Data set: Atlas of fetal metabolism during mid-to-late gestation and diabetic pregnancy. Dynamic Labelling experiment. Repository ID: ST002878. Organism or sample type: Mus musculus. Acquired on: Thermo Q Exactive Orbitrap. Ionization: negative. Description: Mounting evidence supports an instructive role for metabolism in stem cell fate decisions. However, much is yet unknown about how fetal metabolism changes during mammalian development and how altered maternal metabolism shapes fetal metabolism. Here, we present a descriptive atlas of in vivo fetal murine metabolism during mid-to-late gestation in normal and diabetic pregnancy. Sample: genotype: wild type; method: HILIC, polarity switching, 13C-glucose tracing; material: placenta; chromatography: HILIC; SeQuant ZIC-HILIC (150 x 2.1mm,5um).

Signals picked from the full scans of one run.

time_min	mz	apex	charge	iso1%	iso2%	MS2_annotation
1.74	186.112	7.2e5	-	-	-
1.74	310.310	6.3e5	-	-	-
1.74	199.169	6.0e5	-	-	-
1.74	339.227	6.0e5	-	-	-
1.74	866.552	5.4e5	1	49	-
1.74	868.568	4.6e5	1	47	-
1.74	269.212	3.2e5	-	-	-
1.74	213.185	2.6e5	-	-	-
1.79	280.264	4.0e8	1	19	2
1.79	278.248	4.7e7	1	19	-
1.79	254.248	2.0e7	1	18	2
1.79	282.279	1.2e7	1	19	-
1.79	292.227	6.5e6	1	18	-
1.79	296.259	6.0e6	1	17	-
1.79	294.243	3.1e6	1	19	-
1.79	276.233	1.6e6	-	-	-
1.79	842.553	1.5e6	1	54	-
1.79	324.254	1.1e6	1	17	-
1.79	205.159	1.1e6	1	18	-
1.79	170.117	9.0e5	1	8	-
1.79	70.066	9.0e5	-	-	-
1.79	310.238	9.0e5	-	-	-
1.79	393.215	5.5e5	-	-	-
1.79	377.220	5.0e5	-	-	-
1.79	308.222	3.8e5	-	-	-
1.79	323.233	3.8e5	-	-	-
1.79	134.893	3.3e5	-	-	-
1.79	385.177	2.4e5	-	-	-
1.83	157.122	2.9e6	1	9	-
1.83	619.287	1.8e6	1	30	-	LPI 20:4, C29H49O12P [M-H]-
1.83	763.558	1.5e6	1	46	12
1.83	226.217	1.2e6	-	-	-
1.83	818.553	1.0e6	1	44	-
1.83	135.044	8.9e5	-	-	-
1.83	820.568	8.7e5	1	39	13
1.83	870.584	8.7e5	1	56	21
1.83	599.318	6.8e5	1	28	-
1.83	314.269	6.4e5	-	-	-
1.83	312.254	5.9e5	-	-	-
1.83	846.584	5.9e5	1	48	29
1.83	171.138	5.8e5	-	-	-
1.83	198.185	5.7e5	-	-	-
1.83	761.543	4.6e5	1	40	-
1.83	794.552	4.6e5	1	51	-
1.83	391.199	4.6e5	-	-	-
1.83	524.276	4.5e5	-	-	-
1.83	568.267	4.2e5	-	-	-
1.83	792.537	3.6e5	1	38	-
1.83	544.266	2.7e5	-	-	-
1.83	464.313	2.3e5	-	-	-
1.88	199.006	3.6e6	-	-	-
1.88	480.308	1.0e6	1	24	-
1.88	436.282	9.3e5	-	-	-
1.88	628.324	4.0e5	-	-	-
1.88	119.049	3.8e5	-	-	-
1.88	478.292	3.2e5	-	-	-
1.88	165.039	2.8e5	-	-	-
1.94	148.951	1.5e7	-	-	-
1.94	556.324	1.4e7	1	28	6
1.94	584.355	6.9e6	1	29	6
1.94	409.235	5.2e6	1	21	-
1.94	437.266	2.1e6	1	25	-
1.94	143.106	1.8e6	-	-	-
1.94	582.340	1.7e6	1	30	-
1.94	580.324	1.7e6	1	30	-
1.94	604.324	1.6e6	1	38	9
1.94	435.250	1.5e6	1	25	-
1.94	202.053	1.0e6	-	-	-
1.94	452.277	7.9e5	1	29	-
1.94	494.324	6.4e5	-	-	-
1.94	150.947	6.4e5	-	-	-
1.94	343.190	6.2e5	-	-	-
1.94	433.235	5.9e5	-	-	-
1.94	540.329	4.5e5	-	-	-
1.94	457.235	4.0e5	-	-	-
1.94	463.282	3.9e5	-	-	-
1.94	200.128	2.8e5	-	-	-
1.94	522.355	2.6e5	-	-	-
1.99	345.206	9.8e5	-	-	-
1.99	129.091	8.2e5	-	-	-
1.99	554.308	3.0e5	-	-	-
1.99	153.018	2.5e5	-	-	-
2.05	514.282	9.2e5	-	-	-
2.05	313.119	5.0e5	-	-	-
2.09	129.054	3.5e6	-	-	-
2.09	209.989	1.8e6	-	-	-
2.09	115.075	1.6e6	1	6	-
2.09	172.097	1.0e6	-	-	-
2.09	202.107	3.9e5	-	-	-
2.15	192.065	3.1e5	-	-	-
2.15	158.081	2.8e5	-	-	-
2.15	131.070	2.7e5	-	-	-
2.15	201.123	2.6e5	-	-	-
2.20	172.990	1.6e7	1	6	4
2.31	149.000	2.9e5	-	-	-
2.37	190.053	5.2e5	1	7	4
2.37	178.050	3.4e5	1	9	-
2.47	188.985	1.9e6	-	-	-
2.47	134.046	3.2e5	1	5	-
2.47	172.957	3.0e5	-	-	-
2.58	121.028	4.0e6	1	7	-
2.69	125.034	3.6e5	1	5	-
2.69	121.039	2.5e5	-	-	-
2.84	194.012	8.9e5	1	5	4
2.95	231.134	2.4e5	1	10	-
3.17	263.043	2.8e5	1	9	36
3.22	204.065	5.2e5	1	11	-
3.22	217.118	2.5e5	1	10	3
3.27	103.039	8.3e5	1	4	-
3.32	212.001	6.2e6	1	8	4
3.38	111.019	1.3e6	1	4	-
3.49	87.007	3.3e5	-	-	-
3.49	134.046	3.1e5	1	5	-
3.49	155.045	2.6e5	1	6	-
3.54	218.102	2.2e6	1	9	1
3.54	189.033	6.1e5	1	6	4
3.65	110.974	5.1e5	-	-	-
3.70	189.003	7.7e5	1	7	-
3.70	353.032	6.6e5	1	15	4
3.70	117.018	3.7e5	1	4	-
3.70	130.050	2.7e5	1	5	-
3.81	166.017	9.0e6	1	4	4
3.81	190.071	3.6e5	1	8	-
3.91	82.953	2.4e6	-	-	-
3.91	84.950	8.6e5	-	-	-
3.91	89.023	5.4e5	-	-	-
3.91	112.050	2.3e5	-	-	-
3.97	181.049	1.1e6	1	9	-
3.97	103.039	7.4e5	1	4	-
4.02	196.027	8.8e5	1	5	5
4.07	164.070	5.9e6	1	9	-
4.07	178.017	7.4e5	-	-	-
4.07	111.019	6.3e5	-	-	-
4.07	160.060	5.8e5	-	-	-
4.07	243.061	5.3e5	1	11	-
4.07	147.044	4.1e5	1	10	-
4.13	279.038	2.8e5	-	-	-
4.19	89.021	6.1e5	-	-	-
4.19	221.011	4.3e5	-	-	-
4.19	150.012	2.7e5	-	-	-
4.24	89.023	1.5e8	1	4	1
4.24	92.033	1.2e7	-	-	-
4.24	187.041	1.2e7	1	7	1
4.24	186.044	2.9e6	1	9	28
4.24	190.051	1.3e6	1	4	-
4.24	270.975	1.2e6	-	-	-
4.24	87.007	6.0e5	-	-	-
4.24	269.978	3.2e5	-	-	-
4.24	288.985	3.0e5	-	-	-
4.24	189.054	2.8e5	-	-	-
4.24	115.019	2.5e5	-	-	-
4.30	258.920	2.6e5	-	-	-
4.35	135.030	3.4e6	1	4	-
4.35	157.012	2.6e5	-	-	-
4.46	193.071	9.3e5	1	7	-
4.46	142.086	3.2e5	1	8	-
4.57	152.001	4.6e6	1	3	4
4.68	217.082	1.4e6	1	9	-
4.68	196.072	2.6e5	1	9	-
4.73	128.034	1.3e7	1	6	-
4.73	160.060	9.7e5	1	6	-
4.78	184.097	2.0e6	1	9	-
4.78	111.019	1.0e6	1	4	-
4.78	159.076	6.9e5	1	6	-
4.78	155.008	3.6e5	1	8	-
4.83	130.086	1.6e7	1	6	-
4.83	116.070	1.4e7	1	5	-
4.83	169.097	3.4e6	1	8	-
4.83	178.071	2.1e6	1	6	-
4.83	102.055	3.3e5	-	-	-
4.88	267.073	7.8e6	1	11	1
4.88	135.030	5.5e5	-	-	-
4.93	148.042	8.4e6	1	5	5
4.93	187.071	7.5e5	1	8	9
4.93	126.018	2.9e5	-	-	-
4.93	144.029	2.8e5	-	-	-
4.98	189.087	3.5e5	1	7	-
4.98	142.997	3.1e5	-	-	-
4.98	173.008	2.3e5	-	-	-
5.03	203.081	5.6e6	1	12	-
5.03	146.044	5.5e6	1	5	1
5.03	116.034	8.5e5	-	-	-
5.03	74.023	4.1e5	-	-	-
5.03	98.023	2.4e5	-	-	-
5.03	320.161	2.4e5	-	-	-
5.08	189.039	1.0e6	1	7	-
5.08	225.063	5.1e5	1	11	-
5.08	414.169	3.4e5	1	18	-
5.14	124.990	4.9e6	1	2	4
5.19	122.974	4.6e5	-	-	-
5.19	136.039	2.7e5	-	-	-
5.25	163.060	1.0e6	1	5	-
5.30	172.957	7.2e5	-	-	-
5.30	154.946	5.1e5	-	-	-
5.30	242.077	2.3e5	1	11	-
5.36	129.018	3.5e6	1	5	1
5.36	191.019	2.2e6	1	6	1
5.36	372.969	7.7e5	1	13	5
5.36	294.992	6.2e5	1	5	3
5.42	146.081	3.4e5	-	-	-
